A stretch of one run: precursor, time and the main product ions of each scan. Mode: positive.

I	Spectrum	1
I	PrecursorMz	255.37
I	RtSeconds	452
#ProductMz	Int.
237.38	533
223.32	292
219.36	999
201.33	287
195.29	461
181.27	243
177.27	338
163.24	326
161.26	261
159.27	304
149.24	250
135.21	396
133.23	224
123.20	294
121.18	280
107.19	235

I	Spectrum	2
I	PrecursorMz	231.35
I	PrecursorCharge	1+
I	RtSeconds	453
#ProductMz	Int.
231.41	182
231.37	112
231.33	153
231.29	41
199.29	68
185.26	65
173.55	63
171.29	63
167.24	999
157.26	72
149.21	67
143.23	64
139.21	688
125.18	164
121.18	66
111.19	61
106.07	35
97.16	200

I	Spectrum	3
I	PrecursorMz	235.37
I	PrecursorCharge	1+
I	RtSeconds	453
#ProductMz	Int.
219.36	999
219.32	237
201.33	313
191.30	241
179.28	250
177.30	262
177.27	431
177.23	134
173.30	221
161.26	515
159.27	325
149.24	320
135.18	98
131.22	245
123.20	419
121.18	220
119.20	302
93.16	333

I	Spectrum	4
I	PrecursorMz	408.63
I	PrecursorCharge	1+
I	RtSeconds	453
#ProductMz	Int.
408.68	21
408.63	999
408.61	85
408.57	81
391.56	123
391.53	66
373.53	103
373.50	40
359.50	60
345.48	39
331.48	52
331.45	47
327.48	41
313.45	48
285.39	37
152.22	49
141.19	37

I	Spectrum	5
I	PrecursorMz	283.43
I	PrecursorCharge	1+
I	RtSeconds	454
#ProductMz	Int.
283.43	456
265.41	894
251.38	530
251.34	453
247.38	999
237.38	556
233.35	619
223.35	696
223.32	550
210.32	737
205.33	830
191.26	632
167.24	647
163.24	680
123.20	440
95.14	461

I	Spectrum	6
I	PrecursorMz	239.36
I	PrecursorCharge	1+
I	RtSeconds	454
#ProductMz	Int.
239.36	405
221.34	453
203.31	188
197.31	225
179.28	518
163.24	272
161.26	324
153.24	173
139.21	297
137.23	629
125.22	799
123.17	37
121.18	182
107.19	377
97.16	298
95.18	320
85.11	999
83.13	174

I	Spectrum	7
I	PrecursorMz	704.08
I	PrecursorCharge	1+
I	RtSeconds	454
#ProductMz	Int.
704.08	999
704.02	37
687.96	14
637.85	17
619.68	14
616.98	81
615.98	159
608.46	11
316.85	12
303.77	10
275.36	14
248.37	67
221.36	20
220.35	98
219.32	11
207.31	17
205.29	14
191.32	14
190.31	140
189.24	12
173.55	46
173.54	77
165.25	15
145.25	13
143.21	18
137.14	10
109.17	21
92.07	11
81.15	11
81.11	12

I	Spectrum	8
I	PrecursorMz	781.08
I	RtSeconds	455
#ProductMz	Int.
781.10	357
764.04	163
589.77	102
464.65	103
363.64	103
315.45	92
259.13	98
253.79	115
247.34	102
229.35	96
210.93	82
206.62	81
185.90	81
173.54	999
143.27	68
135.21	77
122.07	58
121.65	82
121.18	74
119.79	80
115.60	68
109.50	58
108.05	60
105.31	65
101.47	66
100.89	50
99.11	50

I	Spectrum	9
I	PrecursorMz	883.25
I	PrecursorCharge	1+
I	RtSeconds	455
#ProductMz	Int.
480.49	109
336.88	101
319.75	99
271.25	91
209.86	84
173.55	999
173.54	259
172.80	74
146.21	74
137.30	88
126.49	67
124.70	64
124.63	67
106.51	51
106.31	51
99.14	58
98.61	56
98.08	60
96.40	60
91.63	52

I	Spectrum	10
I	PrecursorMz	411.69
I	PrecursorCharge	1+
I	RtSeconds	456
#ProductMz	Int.
411.69	999
395.56	57
395.53	15
394.67	73
393.66	334
377.53	55
377.50	14
375.64	48
363.50	29
359.50	22
349.51	19
345.48	18
331.48	16
317.45	22
262.48	19
258.44	32
244.45	23
173.54	16
115.15	13
98.19	22

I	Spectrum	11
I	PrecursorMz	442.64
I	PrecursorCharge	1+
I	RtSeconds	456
#ProductMz	Int.
442.64	309
425.60	698
425.57	380
407.57	999
407.54	448
393.54	545
393.51	335
389.55	439
379.55	296
375.52	563
361.52	310
357.49	321
347.49	406
333.46	292
329.46	399
315.43	273

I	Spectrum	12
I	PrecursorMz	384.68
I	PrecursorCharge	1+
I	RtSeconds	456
#ProductMz	Int.
384.63	139
368.64	171
367.63	696
367.54	285
367.50	172
349.51	328
349.47	153
335.44	160
331.48	149
321.45	136
317.45	122
289.43	167
289.39	122
233.41	145
175.31	506
117.21	999

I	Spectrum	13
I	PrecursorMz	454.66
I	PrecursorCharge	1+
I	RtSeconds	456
#ProductMz	Int.
454.69	151
454.66	401
437.65	241
437.61	892
437.58	329
419.62	315
419.59	999
419.55	296
405.56	446
405.52	226
401.56	458
391.56	317
387.53	360
377.53	332
373.53	389
359.50	439
345.48	283
341.48	322

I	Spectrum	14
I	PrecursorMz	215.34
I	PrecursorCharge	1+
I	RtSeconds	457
#ProductMz	Int.
197.31	213
165.25	383
155.26	601
147.23	171
137.23	504
129.22	999
123.20	94
119.20	639
113.21	211
109.21	118
101.20	370
97.16	514
95.18	254
91.14	135
71.12	120
69.14	448

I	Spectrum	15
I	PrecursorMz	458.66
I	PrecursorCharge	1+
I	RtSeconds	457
#ProductMz	Int.
458.74	191
458.71	156
441.61	558
424.59	228
423.62	298
423.58	999
409.55	636
405.56	316
395.56	260
391.53	565
381.53	259
377.53	330
373.50	287
363.50	464
349.47	240
345.47	371
331.45	278
303.42	229

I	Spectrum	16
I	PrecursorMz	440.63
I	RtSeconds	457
#ProductMz	Int.
440.66	133
440.63	445
423.62	341
423.58	950
408.63	410
405.59	500
405.56	999
391.53	629
387.56	330
387.53	295
377.53	427
373.50	397
363.50	369
359.51	344
345.48	457
331.45	252
327.45	278

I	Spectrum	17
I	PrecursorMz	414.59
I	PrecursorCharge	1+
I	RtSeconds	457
#ProductMz	Int.
414.71	342
414.67	373
414.59	390
397.58	525
397.54	998
379.55	975
379.51	999
365.52	415
365.48	801
361.52	460
351.49	579
347.49	480
347.46	579
337.46	574
333.50	430
333.46	389
319.47	423
319.43	668

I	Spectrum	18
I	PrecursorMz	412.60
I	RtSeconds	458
#ProductMz	Int.
412.69	999
412.66	34
412.60	73
395.56	210
395.53	104
394.67	145
377.53	280
377.50	76
363.50	115
359.50	93
349.51	98
345.48	94
335.48	69
335.44	71
331.48	86
317.45	101
270.45	70
258.44	177
201.31	147

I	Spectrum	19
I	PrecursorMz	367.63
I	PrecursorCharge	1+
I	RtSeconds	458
#ProductMz	Int.
351.53	363
351.49	566
350.51	200
349.51	209
336.48	245
333.50	348
333.46	416
327.40	217
305.44	229
291.41	202
289.43	315
273.38	189
271.40	213
245.36	217
243.38	201
175.31	343
117.21	999

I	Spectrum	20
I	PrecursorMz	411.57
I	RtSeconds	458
#ProductMz	Int.
411.69	999
395.56	158
395.53	59
394.67	40
393.66	311
393.54	65
377.53	194
375.64	65
363.50	71
359.50	76
349.51	75
345.48	64
333.46	72
331.48	72
317.45	88
289.43	57
273.38	65
258.44	63
201.31	137

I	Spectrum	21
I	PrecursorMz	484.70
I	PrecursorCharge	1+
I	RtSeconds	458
#ProductMz	Int.
484.79	157
484.74	194
484.70	304
468.66	242
467.69	198
467.65	675
467.62	378
450.63	363
449.66	488
449.63	999
449.59	369
435.60	510
435.56	424
431.63	317
431.60	464
421.60	374
421.57	273
417.57	656
403.57	262
389.55	509
371.52	432
357.49	298
329.47	296

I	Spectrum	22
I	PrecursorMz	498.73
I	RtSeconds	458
#ProductMz	Int.
498.73	229
498.69	226
482.69	324
482.65	326
481.69	639
481.65	610
464.66	520
464.62	362
463.69	204
463.66	999
463.62	930
449.63	472
449.59	708
445.66	233
445.63	647
431.60	450
431.56	476
421.57	336
417.60	420
417.57	374
403.57	352
403.54	560
385.55	449
173.54	409

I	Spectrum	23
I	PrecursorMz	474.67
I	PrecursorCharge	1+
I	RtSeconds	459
#ProductMz	Int.
474.76	657
474.72	407
474.69	256
457.66	343
439.63	862
439.60	967
425.60	432
425.57	999
421.60	654
421.57	476
411.57	444
407.57	865
407.54	860
397.54	442
389.55	560
379.51	853
365.49	458
361.52	432
361.49	582
347.46	529

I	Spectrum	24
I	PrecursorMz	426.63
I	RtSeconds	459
#ProductMz	Int.
426.66	277
426.63	319
426.60	296
409.59	619
409.55	556
408.63	999
391.56	769
391.53	498
377.53	328
377.50	387
373.53	376
359.50	331
349.47	258
345.51	242
331.48	301
331.45	263
215.34	564

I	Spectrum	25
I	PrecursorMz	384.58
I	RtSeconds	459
#ProductMz	Int.
367.63	761
367.54	164
367.50	172
349.51	202
349.47	136
335.44	151
321.45	87
317.45	90
307.42	108
289.39	121
275.36	96
261.37	85
247.34	84
233.41	176
175.31	464
117.21	999

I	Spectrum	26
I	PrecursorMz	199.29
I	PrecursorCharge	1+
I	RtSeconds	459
#ProductMz	Int.
181.30	143
167.24	376
163.27	236
145.25	61
139.21	999
135.25	80
121.22	79
121.18	85
111.19	268
111.15	62
107.19	62
93.16	278
83.17	87
79.13	75
57.09	311
55.11	55
55.07	164

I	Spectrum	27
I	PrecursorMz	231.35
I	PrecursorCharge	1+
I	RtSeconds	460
#ProductMz	Int.
199.29	50
171.27	40
167.24	566
153.24	38
139.21	999
121.18	120
111.19	220
93.16	303
83.17	53
55.07	69

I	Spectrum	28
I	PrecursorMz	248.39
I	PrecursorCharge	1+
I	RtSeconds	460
#ProductMz	Int.
248.37	41
199.29	304
185.26	39
171.27	59
167.24	865
153.24	40
139.21	999
121.18	102
111.19	149
93.16	181
83.17	34
55.07	33

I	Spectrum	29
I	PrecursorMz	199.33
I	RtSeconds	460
#ProductMz	Int.
181.30	123
167.24	371
163.27	219
145.25	46
139.21	999
135.25	67
121.22	72
121.18	89
111.19	240
111.15	63
107.19	56
93.16	267
83.17	83
79.13	67
57.09	288
55.11	46
55.07	151

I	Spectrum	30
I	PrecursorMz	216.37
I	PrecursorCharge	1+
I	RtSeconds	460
#ProductMz	Int.
199.33	270
181.30	999
163.27	738
145.25	141
139.21	37
135.25	180
125.22	58
121.22	166
119.20	44
109.17	58
107.19	129
105.17	57
93.16	80
81.15	57
79.13	84
57.09	496

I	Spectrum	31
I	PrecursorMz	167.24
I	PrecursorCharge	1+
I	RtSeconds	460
#ProductMz	Int.
167.27	114
167.24	253
139.21	999
129.18	60
121.18	79
111.19	418
111.15	146
107.19	93
97.16	54
95.14	51
93.16	210
91.14	66
83.17	205
83.13	59
79.13	98
55.11	142
55.07	661

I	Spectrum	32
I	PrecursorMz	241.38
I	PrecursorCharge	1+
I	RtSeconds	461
#ProductMz	Int.
241.38	183
223.35	697
205.33	999
195.33	220
187.30	254
177.30	437
163.24	167
159.27	194
145.25	158
135.25	140
135.21	192
127.20	579
123.20	319
123.17	51
91.14	295
85.11	116
81.15	205
71.12	150

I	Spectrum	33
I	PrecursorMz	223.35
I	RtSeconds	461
#ProductMz	Int.
223.37	246
223.35	896
205.33	999
201.17	79
187.30	411
178.13	67
177.30	610
163.27	309
163.24	437
160.13	167
159.27	329
156.13	96
145.24	234
142.10	476
135.21	521
135.18	73
132.11	138
123.20	309
121.22	210
121.18	238
114.08	858
107.19	306
105.17	268
98.07	106
93.16	358

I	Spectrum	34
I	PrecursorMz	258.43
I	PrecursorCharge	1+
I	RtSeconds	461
#ProductMz	Int.
258.48	332
258.37	125
241.38	641
223.35	999
208.31	147
205.33	812
195.33	231
187.30	239
183.28	185
177.30	255
159.27	129
150.28	159
145.24	122
127.20	185
121.18	140
93.16	121
85.11	53

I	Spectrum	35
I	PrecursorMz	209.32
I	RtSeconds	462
#ProductMz	Int.
209.36	421
209.32	469
191.30	343
173.54	251
168.30	569
153.24	194
149.24	999
149.21	217
135.21	321
135.18	57
123.20	217
121.22	300
121.18	326
109.17	212
107.19	359
103.93	51
93.16	277
91.14	181
85.04	131
55.07	72

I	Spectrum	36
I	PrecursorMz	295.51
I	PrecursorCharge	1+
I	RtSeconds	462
#ProductMz	Int.
295.51	999
295.45	77
277.42	58
264.38	65
235.37	51
219.37	51
217.34	66
203.31	56
202.35	54
189.28	71
175.25	53
173.54	72
148.26	241
124.20	63
117.19	95
91.14	105

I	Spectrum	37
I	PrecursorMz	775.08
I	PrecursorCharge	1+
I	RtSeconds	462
#ProductMz	Int.
775.20	181
775.09	240
701.26	97
457.32	87
361.64	91
360.63	466
331.42	81
329.50	98
287.55	86
271.73	92
227.33	84
173.54	999
172.30	125
159.25	62
153.21	76
146.50	65
125.58	57
111.68	52
109.05	49
103.97	49
98.60	57
95.36	49
95.14	60
88.12	37

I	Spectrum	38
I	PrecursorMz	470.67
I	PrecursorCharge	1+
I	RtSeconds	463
#ProductMz	Int.
455.64	447
437.61	999
437.58	369
423.58	525
423.55	425
419.59	488
405.56	670
391.56	409
391.53	265
387.53	278
377.53	470
377.50	382
363.50	316
359.50	448
345.47	339
327.45	276

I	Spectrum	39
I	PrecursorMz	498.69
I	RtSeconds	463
#ProductMz	Int.
498.78	150
498.73	329
498.69	157
482.69	193
481.68	636
481.65	507
464.66	337
464.62	278
463.69	225
463.66	999
463.62	632
449.63	488
449.59	493
445.66	199
445.63	551
435.60	311
431.60	524
431.56	446
421.57	301
417.60	359
417.57	263
413.57	313
403.57	354
403.54	354
385.55	357

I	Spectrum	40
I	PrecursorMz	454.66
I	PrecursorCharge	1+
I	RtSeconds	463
#ProductMz	Int.
454.69	178
454.66	399
437.61	859
437.58	321
419.62	385
419.59	999
419.55	273
405.56	557
405.52	283
401.56	437
391.56	331
387.53	441
377.53	337
373.53	335
359.50	459
345.48	257
341.48	310
313.45	274

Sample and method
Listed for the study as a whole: Synechococcus, environmental samples
Instrument: Orbitrap ID-X
Sample: method: Orbitrap ID-X, positive mode, MS2; extract: PPL solid-phase extraction
Study: DOM Interlab-LCMS 2021 - lab13
